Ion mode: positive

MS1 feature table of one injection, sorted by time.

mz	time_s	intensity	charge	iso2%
340.855	457	1.1e1	-	-
118.960	458	1.5e1	-	-
109.513	458	6.7e0	-	-
335.055	459	1.4e1	-	-
177.055	460	5.5e0	-	-
178.990	461	2.1e1	-	-
183.965	461	9.1e0	-	-
112.517	462	1.0e1	-	-
245.885	463	1.9e1	-	-
258.884	463	1.7e1	-	-
111.971	463	1.3e1	-	-
188.976	464	9.1e0	-	-
303.876	465	2.0e1	-	-
211.932	465	6.1e0	-	-
108.904	465	5.1e0	-	-
153.128	466	1.4e1	-	-
195.917	466	7.1e0	-	-
171.146	466	7.1e0	-	-
270.878	466	6.1e0	-	-
223.990	467	1.6e1	-	-
155.002	467	1.6e1	-	-
252.852	467	9.1e0	-	-
181.928	468	1.6e1	-	-
128.031	468	8.1e0	-	-
111.519	469	2.4e1	-	-
268.900	470	1.0e1	-	-
562.138	470	8.1e0	-	-
135.969	471	2.4e1	-	-
155.005	471	2.4e1	-	-
116.968	471	1.6e1	-	-
142.962	471	1.4e1	-	-
185.923	472	2.5e1	-	-
109.968	472	2.1e1	-	-
100.082	472	1.4e1	-	-
181.921	474	2.0e1	-	-
391.284	474	1.8e1	-	-
165.981	474	7.0e0	-	-
111.116	475	1.4e1	-	-
447.188	476	2.4e1	-	-
144.967	476	2.1e1	-	-
